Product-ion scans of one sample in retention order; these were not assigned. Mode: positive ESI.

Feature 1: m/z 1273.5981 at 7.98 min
469.0574 3
525.1423 16
581.2067 47
637.2485 100

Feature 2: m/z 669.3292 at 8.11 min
181.0262 19
189.0312 3
227.0468 3
245.0938 8
283.1093 12
313.1200 31
314.1237 3
339.1721 3
353.1879 3
369.1826 100
370.1856 15
383.1982 4
501.1437 4
557.2067 50
558.2097 12
613.2688 91
614.2729 24
669.3317 44

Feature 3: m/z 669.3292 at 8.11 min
369.1380 13
557.1379 12
613.1797 100
613.8667 3

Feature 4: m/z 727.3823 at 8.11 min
94.9335 2
96.9235 3
161.0330 2
225.7424 2
225.9227 3
313.1187 5
316.9699 3
355.2500 2
369.1821 32
486.7759 2
525.1500 5
557.2045 20
573.1312 2
613.2679 70
614.2689 5
669.3304 100
670.3442 6
727.3715 6

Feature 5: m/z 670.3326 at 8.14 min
181.0260 17
182.0293 5
245.0935 6
246.0968 4
283.1090 7
284.1124 6
313.1196 17
314.1231 18
315.1253 8
369.1823 41
370.1853 64
371.1878 43
557.2072 6
558.2092 30
559.2115 43
614.2718 44
615.2743 100
670.3336 14

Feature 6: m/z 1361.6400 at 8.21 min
102.9821 5
159.9257 5
197.0847 5
252.1869 5
309.2389 5
340.3210 5
407.3783 5
442.9536 7
558.1783 8
651.1779 5
691.3120 59
692.3147 100
693.3187 56
795.2729 5
1111.4843 5
1138.4089 5
1225.3243 5
1267.4197 5

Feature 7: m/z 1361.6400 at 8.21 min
691.3287 61
692.3040 100
693.3600 64

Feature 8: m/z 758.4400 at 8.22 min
669.3074 19
670.3284 48
671.3392 100
671.9630 2

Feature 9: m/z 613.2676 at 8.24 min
181.0262 28
189.0313 8
227.0471 7
241.0628 3
245.0940 10
257.0575 4
283.1095 21
297.1253 6
313.1201 85
314.1237 12
327.1359 6
339.1721 3
369.1827 100
370.1858 18
501.1444 11
557.2069 86
558.2100 23
613.2692 63

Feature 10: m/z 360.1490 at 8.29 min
119.0752 47
120.9891 7
132.1179 39
149.1272 7
226.2480 6
240.2575 86
250.1333 14
255.1418 18
261.0434 6
297.3026 10
311.1832 50
336.9650 5
342.1388 50
343.3960 100
344.1151 6

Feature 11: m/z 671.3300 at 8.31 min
181.0258 19
182.0291 5
245.0938 6
283.1090 7
284.1125 6
313.1196 17
314.1230 18
315.1249 8
369.1821 42
370.1852 64
371.1878 39
557.2075 5
558.2093 31
559.2117 44
613.2681 4
614.2716 48
615.2742 100
671.3377 56

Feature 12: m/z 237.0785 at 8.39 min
104.1170 17
105.0585 19
109.1164 11
121.0341 6
123.0570 8
132.9031 4
137.0876 5
139.0350 4
153.0970 5
170.9855 6
172.1171 15
177.1044 16
179.1315 19
191.0860 8
195.0892 4
195.9307 5
201.1859 6
219.1156 100

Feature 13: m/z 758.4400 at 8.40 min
281.0416 4
283.2097 5
429.1788 7
503.2623 7
519.0910 3
613.5655 2
630.2794 3
669.3046 32
670.3234 33
671.2800 100
673.7205 4
698.9620 2
700.5622 3
715.5910 3
726.1095 3
726.7853 2
740.3549 7
741.5381 7

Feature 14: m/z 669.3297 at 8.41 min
181.0260 17
189.0312 3
227.0468 3
241.0618 2
245.0935 7
257.0570 1
283.1091 11
295.1097 1
313.1197 28
327.1355 2
339.1718 3
353.1871 3
369.1823 99
383.1973 3
501.1440 3
557.2056 52
613.2680 100
669.3308 50

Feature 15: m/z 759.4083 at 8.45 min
189.0295 6
241.0625 17
242.0657 7
245.0930 21
246.0969 8
296.0538 2
301.1573 3
348.2666 2
358.1998 3
372.2050 3
401.2077 97
402.2112 100
424.1621 2
438.4710 2
465.4580 2
595.1755 2
612.7768 2
702.3565 22

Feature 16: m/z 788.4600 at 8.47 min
189.0315 3
241.0620 11
245.0937 20
297.1270 2
301.1562 3
305.3106 1
315.1344 2
345.1435 2
370.1947 1
371.1964 3
401.2082 100
645.2714 1
701.3571 13

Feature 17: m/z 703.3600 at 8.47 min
101.0594 2
189.0311 21
190.0343 7
191.0359 2
241.0625 26
242.0658 16
243.0674 5
245.0936 46
246.0968 29
247.0988 8
301.1561 3
302.1597 3
346.1495 2
372.2015 2
401.2087 64
402.2116 100
403.2139 57
703.3644 2

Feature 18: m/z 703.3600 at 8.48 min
189.0192 6
190.0204 2
241.0817 6
242.0805 3
245.0879 9
246.0959 5
301.1293 1
345.1584 1
346.1825 1
371.2089 4
372.2188 5
402.2550 100
403.0478 29
645.2342 2
646.2493 15
647.2376 4
684.3502 1

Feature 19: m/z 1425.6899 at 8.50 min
723.2122 56
724.2488 100
725.2407 53

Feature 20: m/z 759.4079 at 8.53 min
99.0115 2
187.9884 2
189.0308 5
194.7679 2
208.2449 2
241.0617 10
245.0927 15
283.8292 2
319.3743 2
329.9196 2
359.8655 2
371.1985 4
401.2081 100
598.0354 2
651.2463 1
681.5905 2
701.3564 13
709.0668 2

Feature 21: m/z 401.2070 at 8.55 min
83.0868 1
188.9711 36
241.0053 7
245.0296 100
245.8079 2
301.0810 5
345.0790 6

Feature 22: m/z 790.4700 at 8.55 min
701.3655 14
702.3340 62
703.3459 100
705.2568 1

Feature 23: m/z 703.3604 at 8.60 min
101.0592 2
189.0308 22
190.0341 7
191.0356 2
241.0622 28
242.0655 17
243.0670 4
245.0933 48
246.0966 28
247.0983 9
298.1280 2
301.1562 4
302.1596 3
371.1975 2
401.2082 67
402.2111 100
403.2137 52
703.3633 2

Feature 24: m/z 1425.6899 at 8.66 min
723.3499 65
724.3330 100
725.3509 60

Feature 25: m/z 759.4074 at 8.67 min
160.9919 1
189.0318 4
241.0616 9
245.0931 15
294.8109 2
301.1559 3
317.1808 1
371.1997 4
401.2078 100
601.0940 1
701.3589 12
721.8555 1

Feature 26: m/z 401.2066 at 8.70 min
188.9335 35
240.9936 7
245.0058 100
301.0334 5
345.0634 6

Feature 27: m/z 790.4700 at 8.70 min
701.2405 17
702.2913 43
703.2703 100
705.1548 1
732.4359 1
772.5055 1
773.4174 2

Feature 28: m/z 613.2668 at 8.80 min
175.0152 2
181.0259 7
189.0310 5
227.0465 5
239.0465 2
241.0623 2
245.0934 9
257.0571 3
283.1089 13
297.1245 3
313.1195 100
327.1351 3
353.1877 2
369.1821 29
383.1975 2
501.1435 8
557.2055 82
613.2679 39

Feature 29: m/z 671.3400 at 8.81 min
181.0258 21
182.0293 5
245.0933 6
283.1089 9
284.1123 8
313.1195 20
314.1231 20
315.1249 8
369.1821 52
370.1852 72
371.1877 45
557.2067 8
558.2095 39
559.2115 44
613.2667 6
614.2718 61
615.2742 100
671.3375 61

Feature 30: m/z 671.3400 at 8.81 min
369.1660 5
370.1571 7
371.1473 2
557.2037 2
558.1796 7
559.1793 5
613.5837 21
614.3417 100
615.1937 60

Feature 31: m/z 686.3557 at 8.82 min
283.1758 1
309.1971 4
326.3983 1
346.1729 2
385.0802 1
429.1518 2
447.1751 2
496.2674 6
563.5997 1
569.4391 2
570.4311 2
571.4642 4
588.2344 2
602.4806 2
628.3667 3
668.3511 7
669.2352 100
677.6755 2

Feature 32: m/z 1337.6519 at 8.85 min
313.0172 2
369.0458 4
557.1104 13
613.1703 45
669.2277 100

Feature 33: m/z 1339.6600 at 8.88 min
313.1351 5
314.1144 3
369.2502 4
370.2553 2
557.1767 11
558.2495 13
559.2605 7
613.2981 44
614.2750 46
615.2676 31
669.3372 74
670.3222 100
671.3183 62

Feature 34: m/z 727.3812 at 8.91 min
180.8806 8
401.0031 2
408.2781 25
625.6643 13
657.5800 8
669.2703 100

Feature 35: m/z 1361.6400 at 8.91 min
691.2839 62
692.2869 100
693.2772 62

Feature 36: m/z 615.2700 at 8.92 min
181.0260 14
189.0310 6
245.0933 8
246.0970 6
283.1089 11
284.1122 12
313.1195 63
314.1230 73
315.1250 43
369.1821 22
370.1854 35
371.1878 23
502.1478 7
503.1495 8
557.2039 9
558.2095 57
559.2114 100
615.2746 63

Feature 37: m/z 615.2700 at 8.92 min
313.1335 5
314.1192 5
315.1267 3
369.1638 4
370.1728 7
371.1783 4
557.2767 12
558.2286 90
559.1851 100

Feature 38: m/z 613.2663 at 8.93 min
175.0151 2
181.0258 6
189.0308 5
227.0465 6
239.0460 2
241.0625 2
245.0933 9
257.0569 2
283.1088 13
297.1242 3
313.1194 100
327.1353 3
353.1877 2
369.1819 29
383.1975 2
501.1432 9
557.2051 79
613.2675 39

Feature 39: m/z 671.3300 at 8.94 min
181.0257 19
182.0292 5
245.0932 5
246.0972 4
283.1087 8
284.1121 7
313.1194 17
314.1226 19
315.1249 8
369.1819 43
370.1851 66
371.1877 45
557.2056 7
558.2093 30
559.2112 45
614.2714 51
615.2739 100
671.3371 59

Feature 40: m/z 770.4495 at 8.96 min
102.1273 100
677.2650 2

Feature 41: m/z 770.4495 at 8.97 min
510.2208 10
546.2967 11
669.2953 100
670.3698 10
683.3124 10
688.7446 25
689.4876 12
691.3214 12
693.1707 13
700.8486 12
705.8058 10
707.2715 51
710.3751 14
734.4598 15
743.4169 17
744.4524 14
752.4429 28
753.5172 11

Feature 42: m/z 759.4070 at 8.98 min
127.0150 10
227.0676 42
240.8648 4
241.0609 9
245.0933 14
295.1727 4
363.1714 9
401.2083 100
474.5433 4
504.5059 4
535.0038 4
575.3496 31
645.1465 4
649.0475 4
691.3083 9
701.3617 16
730.6581 4
742.0189 4

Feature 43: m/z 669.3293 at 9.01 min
181.0258 19
189.0310 4
195.0414 6
227.0464 3
241.0619 2
245.0934 8
283.1088 12
295.1091 2
297.1230 2
313.1195 31
339.1720 4
353.1877 3
369.1821 100
383.1976 3
501.1441 4
557.2054 57
613.2676 97
669.3308 47

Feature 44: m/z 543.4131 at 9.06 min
104.1067 21
139.0153 3
198.0887 100
346.3326 10
543.4144 51

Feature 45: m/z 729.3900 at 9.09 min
327.1645 3
371.3622 4
434.7117 3
443.6839 4
551.4457 6
593.1049 5
599.2669 4
635.3837 3
644.1528 16
645.0561 4
669.2500 13
670.2402 52
671.2503 100
685.1485 4
693.4550 3
710.5598 6
711.4863 12
712.4348 4

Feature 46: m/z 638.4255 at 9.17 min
165.0312 6
297.1231 3
337.0253 5
338.0271 3
353.1867 22
354.1897 29
372.8969 2
393.0866 12
394.0896 10
405.8068 2
525.1757 8
526.1777 34
526.2474 5
559.8146 2
581.2316 13
582.2368 100
582.3096 22
615.9289 2

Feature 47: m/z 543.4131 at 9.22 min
104.1067 20
139.0152 3
198.0886 100
346.3324 11
543.4143 50

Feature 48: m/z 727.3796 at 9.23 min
155.0419 3
229.0987 20
239.0839 6
245.0935 21
283.1438 4
285.1596 6
299.1423 4
301.1566 6
339.2116 4
353.1896 3
369.2176 100
373.8792 3
385.2133 78
557.2018 7
580.5220 3
596.6917 3
613.2648 23
669.3757 34

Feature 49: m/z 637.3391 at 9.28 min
165.0310 13
229.0986 2
239.0832 2
241.0623 7
297.1245 11
337.0240 2
353.1873 93
393.0862 4
469.1569 2
525.1554 6
525.2231 21
581.2051 10
581.2842 89
637.3414 100

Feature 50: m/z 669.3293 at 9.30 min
112.9996 2
165.0310 7
181.0260 5
189.0309 2
195.0415 100
229.0987 6
245.0934 8
283.1092 3
307.1092 5
313.1197 8
363.1714 15
369.1868 27
385.2133 13
419.2348 2
501.1434 5
557.2056 56
613.2678 64
669.3295 22

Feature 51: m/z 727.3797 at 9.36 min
189.9416 3
225.2625 3
229.0990 19
245.0930 16
270.3278 3
283.1448 7
285.1605 7
301.1548 5
309.7152 3
369.2171 100
385.2127 70
426.5194 3
444.2327 3
557.2139 8
584.2189 3
613.2655 15
669.3749 48
721.6492 4

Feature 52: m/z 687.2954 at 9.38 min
147.1167 2
198.9919 20
239.0466 3
245.0931 2
275.0229 2
331.0853 24
387.1481 66
519.1093 14
575.1715 76
631.2336 100
687.2964 25

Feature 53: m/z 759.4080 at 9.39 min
95.8736 2
111.0072 2
189.0308 3
241.0622 9
245.0935 14
301.1495 2
327.8242 2
371.1973 3
401.2080 100
468.9139 2
476.2277 2
476.2672 1
516.9044 2
522.9314 1
597.8853 1
613.3475 2
645.3115 2
701.3558 13

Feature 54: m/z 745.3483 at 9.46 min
437.8559 5
489.3085 4
499.2502 8
503.3456 10
609.1193 5
639.4238 4
659.9720 19
660.8246 7
685.2413 17
686.4775 11
687.3788 8
697.4576 4
701.4227 12
709.3010 6
710.3582 4
726.7027 9
727.4820 100
728.5119 50

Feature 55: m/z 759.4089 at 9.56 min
149.0439 1
162.9386 2
189.0312 5
192.8086 1
221.0873 2
241.0621 11
245.0933 18
295.1945 10
301.1564 2
313.2059 2
345.1467 2
371.1974 3
376.1482 2
401.2082 100
429.2497 3
560.7847 1
648.3548 1
701.3572 10

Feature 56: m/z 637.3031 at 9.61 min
306.9158 6
336.9631 21
363.1108 4
393.0134 62
413.0334 8
449.0891 7
469.1159 17
525.1214 23
581.1658 100

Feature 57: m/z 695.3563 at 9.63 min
295.1470 12
373.2216 19
443.3755 14
456.9081 55
463.2508 11
505.2054 12
507.2554 12
610.2750 36
618.5459 13
620.7272 15
621.4274 41
633.2106 12
634.9886 11
635.7210 12
636.4661 15
637.3091 52
676.5841 48
677.4294 100

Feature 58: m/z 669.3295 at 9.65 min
181.0259 17
189.0309 3
195.0415 5
227.0469 3
245.0935 7
257.0570 1
283.1090 11
297.1246 2
313.1197 29
327.1345 2
339.1715 3
353.1877 3
369.1822 99
383.1983 4
501.1433 3
557.2056 53
613.2678 100
669.3306 50

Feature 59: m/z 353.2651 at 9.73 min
109.0927 24
123.0518 28
136.9583 18
151.0754 31
165.1403 10
191.1494 13
193.1466 45
221.2265 17
223.0870 10
230.1302 38
265.1582 23
279.1675 15
293.1972 35
294.1230 13
295.2827 20
317.3122 21
335.1978 100
336.1824 12

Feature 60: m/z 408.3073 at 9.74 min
94.0258 8
136.0728 8
150.0873 7
164.1040 12
178.1205 11
192.1351 8
206.1513 11
221.1755 14
248.1618 50
249.1649 48
250.1776 93
266.1722 99
267.1754 100
268.1777 18
322.8163 23
334.2704 43
390.2981 14
408.3082 32

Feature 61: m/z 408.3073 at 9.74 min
136.9319 2
178.1157 1
206.1404 1
220.0855 19
221.1099 85
222.1081 20
248.1138 11
249.0990 31
250.1000 100
266.0986 77
267.0575 8
294.1505 5
334.2177 12
362.2400 60
364.2538 1
389.2833 1
390.2490 6
406.2153 21

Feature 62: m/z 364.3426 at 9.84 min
252.3038 2
253.2868 8
254.2671 17
271.3323 24
272.2978 100
289.2301 7
290.2764 81
290.8860 1
344.3104 2
345.3335 22
346.3293 68

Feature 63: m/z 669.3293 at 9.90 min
181.0259 16
189.0312 3
195.0414 2
227.0463 3
245.0934 7
257.0571 1
283.1089 10
297.1237 1
313.1195 27
327.1349 1
339.1713 3
353.1870 3
369.1821 100
383.1973 4
501.1432 4
557.2053 51
613.2675 99
669.3303 54

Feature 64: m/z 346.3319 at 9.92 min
83.1019 8
95.1327 14
96.1213 8
97.0925 11
99.1103 9
111.0853 9
121.0536 19
122.0851 10
129.1306 7
134.9599 24
137.1789 7
141.1728 6
149.1434 10
155.1864 7
158.1707 8
254.3189 100
271.3322 38
328.3564 21

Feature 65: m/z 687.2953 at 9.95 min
147.1167 2
189.1640 1
198.9921 18
239.0465 2
245.0937 2
275.0235 1
331.0857 22
387.1485 65
519.1098 14
575.1721 75
631.2343 100
687.2972 25

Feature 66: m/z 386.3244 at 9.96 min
163.1844 92
164.0847 100
182.0563 11
189.1754 20
198.9771 100
297.3331 40
310.3607 14
312.2524 20
313.1679 11
322.9979 38
324.1354 12
326.2013 10
328.2915 12
351.2058 23
358.4424 11
368.3114 52
369.2451 49
377.7742 14

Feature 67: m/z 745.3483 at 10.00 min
177.1944 2
265.3090 2
347.1496 7
357.3829 2
369.2532 2
401.2068 15
415.3063 1
445.3307 21
503.3094 1
683.5186 2
685.6022 1
687.2924 100
689.4053 8
703.4734 2
709.5290 2
726.6728 2
727.5550 53
728.6779 24

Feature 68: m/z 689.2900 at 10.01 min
147.1166 3
198.9919 8
200.9888 21
239.0463 3
331.0853 5
332.0889 5
333.0827 27
387.1481 10
388.1516 14
389.1456 66
520.1127 4
521.1069 15
575.1714 5
576.1749 17
577.1701 85
632.2376 19
633.2323 100
689.2958 20

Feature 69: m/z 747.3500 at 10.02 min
397.2757 2
401.2181 6
402.2095 3
403.2609 3
445.3225 4
447.2249 3
613.0804 5
641.5519 2
662.2850 3
687.4344 3
688.3481 10
689.2845 100
691.4467 4
695.0903 9
705.2558 3
729.5035 16
730.6807 10
739.1724 3

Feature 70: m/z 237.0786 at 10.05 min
104.0254 39
105.1013 7
109.0832 8
125.1209 7
134.9815 4
147.1521 3
149.1437 5
160.0338 3
163.0800 6
167.0286 3
177.0344 24
179.0906 27
181.0550 5
191.1318 6
193.1483 5
201.1911 18
202.1857 4
219.1675 100

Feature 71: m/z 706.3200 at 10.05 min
99.1268 28
133.0856 42
143.9703 31
220.1031 35
282.7850 27
368.0937 28
487.8022 32
633.2288 100
638.7519 31
689.2906 64

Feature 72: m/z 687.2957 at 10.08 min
147.1166 2
189.1632 1
198.9920 18
239.0466 2
245.0942 1
275.0231 2
331.0856 22
387.1483 62
519.1096 13
575.1719 73
631.2341 100
687.2970 25

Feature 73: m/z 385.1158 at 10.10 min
133.0493 1
146.0922 1
147.0654 2
149.0446 11
163.0602 100
167.0552 1
181.0708 17
237.0789 5
281.0506 24
297.0454 4
299.0610 15
385.1161 4

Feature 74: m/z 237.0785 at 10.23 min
104.0669 35
105.1240 9
109.1064 6
123.0903 4
135.0670 5
159.1768 9
161.1164 8
162.8824 7
167.1443 5
177.0400 12
179.0400 36
191.1204 16
195.0387 22
201.1568 10
205.0820 7
209.2296 11
218.1910 8
219.1468 100

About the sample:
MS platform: LTQ Velos ETD
Study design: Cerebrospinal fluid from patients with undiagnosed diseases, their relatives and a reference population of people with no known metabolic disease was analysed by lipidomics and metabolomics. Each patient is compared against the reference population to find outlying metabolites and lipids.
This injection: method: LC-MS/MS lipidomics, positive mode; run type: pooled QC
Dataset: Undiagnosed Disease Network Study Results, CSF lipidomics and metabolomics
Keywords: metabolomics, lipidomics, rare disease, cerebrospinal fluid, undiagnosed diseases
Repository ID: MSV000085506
